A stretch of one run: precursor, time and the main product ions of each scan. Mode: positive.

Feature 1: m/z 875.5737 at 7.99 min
strong (above 25% of base peak): 875.5735
weak (below 25%): 307.2621 308.2671

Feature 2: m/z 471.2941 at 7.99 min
strong (above 25% of base peak): 471.2944
weak (below 25%): 468.7841 307.2582 133.1009 277.0980 308.2691 468.2889 307.1078 174.0728 183.0772 189.0381 409.1749

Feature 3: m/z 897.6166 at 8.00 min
strong (above 25% of base peak): 307.2633 831.5453
weak (below 25%): 308.2690 133.0848 832.5521 177.1113 289.2518 89.0581 351.2896 333.2776 833.5637 893.5519 95.0855 894.5941 221.1364 290.2549 175.0954 865.4808 894.5344 352.2943 334.2870 131.0704

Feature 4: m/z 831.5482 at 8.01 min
strong (above 25% of base peak): 831.5480
weak (below 25%): 307.2643 308.2667

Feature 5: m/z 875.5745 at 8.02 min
strong (above 25% of base peak): 875.5747
weak (below 25%): 307.2633 308.2664 309.7416 309.2369

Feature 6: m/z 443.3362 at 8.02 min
strong (above 25% of base peak): 443.3354
weak (below 25%): 301.2502 301.7549 179.1278

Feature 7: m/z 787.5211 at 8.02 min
strong (above 25% of base peak): 787.5211
weak (below 25%): 307.2639 308.2669

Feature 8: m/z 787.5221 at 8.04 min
strong (above 25% of base peak): 787.5219

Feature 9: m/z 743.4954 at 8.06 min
strong (above 25% of base peak): 743.4952

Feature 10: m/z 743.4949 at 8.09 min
strong (above 25% of base peak): 743.4945
weak (below 25%): 309.2740 655.4500 308.2673 133.0869 449.2752 283.2641

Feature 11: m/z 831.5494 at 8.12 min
strong (above 25% of base peak): 831.5494
weak (below 25%): 307.2657

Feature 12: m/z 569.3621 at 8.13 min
strong (above 25% of base peak): 567.3896
weak (below 25%): 569.3616 283.2639

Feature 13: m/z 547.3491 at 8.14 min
strong (above 25% of base peak): 547.3471
weak (below 25%): 283.2645 307.2631 284.2676 308.2685 270.2796 545.4034 109.1011 89.0602 95.0863 107.0860 83.0870 177.1140 119.0837 81.0689 137.1324 285.2656 419.2252 85.0994

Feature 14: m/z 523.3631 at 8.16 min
strong (above 25% of base peak): 523.3632
weak (below 25%): 283.2650 284.2678 243.1213

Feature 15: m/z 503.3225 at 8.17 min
strong (above 25% of base peak): 503.3214 283.2644
weak (below 25%): 284.2678 307.2638 89.0608 133.0866 501.3730 109.1016 95.0852 377.2148 308.2683 85.1027 71.0846 500.3109 285.2640

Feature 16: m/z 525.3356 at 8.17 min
strong (above 25% of base peak): 523.3630 525.3348
weak (below 25%): 283.2651 284.2687 354.0814

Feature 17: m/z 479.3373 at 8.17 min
strong (above 25% of base peak): 479.3366 283.2642
weak (below 25%): 284.2662 133.0865 89.0593 95.0871 102.0697 285.2682 199.0936

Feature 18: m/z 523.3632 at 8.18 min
strong (above 25% of base peak): 523.3624
weak (below 25%): 283.2653 109.1009 284.2664

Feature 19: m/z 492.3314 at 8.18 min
strong (above 25% of base peak): 283.2640
weak (below 25%): 284.2689 435.3127 333.1899 377.2184 95.0850 134.0887 133.0859 289.1657 177.1084 421.2419

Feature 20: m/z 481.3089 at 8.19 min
strong (above 25% of base peak): 481.3084 283.2646
weak (below 25%): 479.3370 284.2675 478.3026 95.0864 89.0603 133.0847 123.1169 333.1923 161.0632

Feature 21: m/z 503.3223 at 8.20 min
strong (above 25% of base peak): 503.3211
weak (below 25%): 283.2637 284.2704 501.3890 144.0765

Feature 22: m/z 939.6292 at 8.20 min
strong (above 25% of base peak): 939.6290
weak (below 25%): 283.2647 284.2699 133.0859

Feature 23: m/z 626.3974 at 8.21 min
strong (above 25% of base peak): 623.0345 626.3957 624.0392
weak (below 25%): 541.0099 309.2800 622.0321 559.0208 540.0104 477.9963 476.9977 542.0130 478.9989 331.9573 310.2821 394.9749 416.9716 89.0604 456.9981 351.9614 289.9416 457.9886 414.9817

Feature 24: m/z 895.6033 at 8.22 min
strong (above 25% of base peak): 895.6028
weak (below 25%): 283.2664 284.2659

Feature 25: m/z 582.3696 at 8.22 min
strong (above 25% of base peak): 582.3691
weak (below 25%): 309.2803 310.2838 133.0865

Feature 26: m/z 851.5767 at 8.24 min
strong (above 25% of base peak): 851.5762
weak (below 25%): 283.2638 284.2683

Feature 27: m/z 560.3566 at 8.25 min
strong (above 25% of base peak): 560.3560
weak (below 25%): 309.2797 310.2851 89.0597 133.0864

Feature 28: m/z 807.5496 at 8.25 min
strong (above 25% of base peak): 807.5500
weak (below 25%): 283.2657 284.2686

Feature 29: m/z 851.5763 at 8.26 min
strong (above 25% of base peak): 851.5754
weak (below 25%): 538.3439 538.8453 659.3004 311.2977 307.2644 309.2824 284.2661 283.2662 808.0093 745.4211 535.8358 310.2807 89.0579 763.5181 177.1134 535.3409 660.2952 849.5638 539.3490

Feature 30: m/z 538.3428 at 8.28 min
strong (above 25% of base peak): 538.3428
weak (below 25%): 309.2798 310.2849 256.2614 144.0775 135.1177 133.0838 121.1020 95.0862 89.0588 311.2922 81.0706 284.2951

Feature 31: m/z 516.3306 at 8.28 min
strong (above 25% of base peak): 516.3290
weak (below 25%): 309.2802 310.2843 89.0605 109.1019 247.2422 177.1129 83.0851 121.1011

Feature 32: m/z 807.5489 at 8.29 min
strong (above 25% of base peak): 807.5499
weak (below 25%): 307.2668 516.3297 719.4860 311.2955 720.5017 133.0846 283.2641 804.5077 284.2604 805.9963 805.4929 774.4754

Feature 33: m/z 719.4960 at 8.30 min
strong (above 25% of base peak): 719.4960
weak (below 25%): 283.2648 284.2662

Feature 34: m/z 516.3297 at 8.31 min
strong (above 25% of base peak): 516.3289
weak (below 25%): 309.2804 310.2859 283.2682 514.3433

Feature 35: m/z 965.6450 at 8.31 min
strong (above 25% of base peak): 965.6448
weak (below 25%): 309.2801 310.2852

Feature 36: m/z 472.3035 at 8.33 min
strong (above 25% of base peak): 472.3028
weak (below 25%): 309.2795 310.2853 89.0610 469.2926 95.0874 321.1297 469.7959 266.2563 133.0879 149.1312

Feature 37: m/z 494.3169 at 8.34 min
strong (above 25% of base peak): 494.3175
weak (below 25%): 309.2820 437.2016 310.2789

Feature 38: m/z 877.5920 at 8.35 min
strong (above 25% of base peak): 877.5919
weak (below 25%): 309.2794 310.2833

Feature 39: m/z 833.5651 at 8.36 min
strong (above 25% of base peak): 833.5658
weak (below 25%): 310.2845 309.2802

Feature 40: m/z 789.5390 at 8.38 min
strong (above 25% of base peak): 789.5389
weak (below 25%): 309.2804 310.2831

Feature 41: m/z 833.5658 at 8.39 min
strong (above 25% of base peak): 833.5660
weak (below 25%): 309.2796 310.2839

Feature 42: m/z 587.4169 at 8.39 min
strong (above 25% of base peak): 587.4169
weak (below 25%): 558.0141 559.0222 584.3886 393.9641 354.0798 133.1040 585.3973

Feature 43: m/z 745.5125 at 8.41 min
strong (above 25% of base peak): 745.5122
weak (below 25%): 310.2834

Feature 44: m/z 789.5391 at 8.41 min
strong (above 25% of base peak): 789.5385
weak (below 25%): 310.2835 309.2810 787.5041

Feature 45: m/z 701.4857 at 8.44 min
strong (above 25% of base peak): 701.4855

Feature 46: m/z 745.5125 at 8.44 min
strong (above 25% of base peak): 745.5115
weak (below 25%): 307.2655 743.4662 310.2825 743.9773 309.2813 724.7991

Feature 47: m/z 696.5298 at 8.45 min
strong (above 25% of base peak): 309.2804 693.5078
weak (below 25%): 310.2836 133.0859 694.5113 692.5026 89.0601 311.2891 307.2648 177.1142 696.5334 679.4974 353.3064 335.2982

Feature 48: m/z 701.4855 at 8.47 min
strong (above 25% of base peak): 701.4860
weak (below 25%): 307.2628 308.2636 699.9368 699.4348 310.2786 337.3092 133.0870

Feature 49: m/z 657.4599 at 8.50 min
strong (above 25% of base peak): 657.4614
weak (below 25%): 655.4145 307.2624 308.2684 227.2026 133.0806 89.0572

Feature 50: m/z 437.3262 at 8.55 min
strong (above 25% of base peak): 437.3256 435.3108
weak (below 25%): 193.0147 80.9481

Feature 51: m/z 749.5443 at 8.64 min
strong (above 25% of base peak): 749.5450
weak (below 25%): 307.2639 746.5009 140.0715

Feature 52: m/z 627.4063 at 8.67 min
strong (above 25% of base peak): 627.4033 624.0369
weak (below 25%): 625.0435 311.2918 542.0137 560.0245 457.9916 312.2992 166.0895 540.0116 477.9993 132.9856 622.0263 541.0113 307.2677 196.8707

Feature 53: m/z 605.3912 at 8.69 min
strong (above 25% of base peak): 605.3900
weak (below 25%): 311.2984 602.4292 133.0851 307.2612

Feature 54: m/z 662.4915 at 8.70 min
strong (above 25% of base peak): 662.4916
weak (below 25%): 660.1650 660.4493 337.3148 354.0840 227.2011 495.2747 338.3154 80.9454

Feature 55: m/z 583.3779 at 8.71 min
strong (above 25% of base peak): 583.3773
weak (below 25%): 311.2959 558.0211 312.2988 184.8884 455.9847 283.2677 581.2897 132.9900

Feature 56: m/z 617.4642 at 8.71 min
strong (above 25% of base peak): 617.4630 540.0080 477.9904
weak (below 25%): 558.0196 475.9951 393.9702 455.9904 413.9794 415.9757 331.9577 289.9439 269.9384 353.9568 457.9801 351.9651 291.9393 329.9621 333.9500 395.9694 416.9558 349.9699 371.9725

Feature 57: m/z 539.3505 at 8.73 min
strong (above 25% of base peak): 539.3509
weak (below 25%): 311.2950 312.3006 256.2667 284.2994 89.0575 282.2818 283.2743 257.2720 95.0859 536.6041 537.2435 355.0759

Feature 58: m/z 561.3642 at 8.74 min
strong (above 25% of base peak): 561.3657
weak (below 25%): 311.3040 559.1252 312.2923

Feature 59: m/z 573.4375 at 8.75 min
strong (above 25% of base peak): 573.4377
weak (below 25%): 437.1974 539.8519 337.3118 133.0863 539.3527 571.3527

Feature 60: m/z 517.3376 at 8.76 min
strong (above 25% of base peak): 517.3364
weak (below 25%): 311.2961 312.2952 80.9483 515.3918 257.2661

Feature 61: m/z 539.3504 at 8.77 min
strong (above 25% of base peak): 539.3497
weak (below 25%): 256.2661 311.2968 282.2816 284.2990 312.3009 283.2842 537.3042 223.0634 283.2618 355.0662

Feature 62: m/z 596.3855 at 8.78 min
strong (above 25% of base peak): 596.3862
weak (below 25%): 337.3107 338.3159 227.2006 311.2993 284.8097

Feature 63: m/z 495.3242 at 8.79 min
strong (above 25% of base peak): 495.3244
weak (below 25%): 311.2957 132.9891 312.2973 493.3044 184.8905

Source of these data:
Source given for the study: Marine Sediment
MS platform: impact
Sample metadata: extract: 50% methanol; material: marine reef sediment; method: C18 RP-UHPLC, positive mode, Bruker maXis Impact
Project: SEED Sediment Samples Dec 2018
Repository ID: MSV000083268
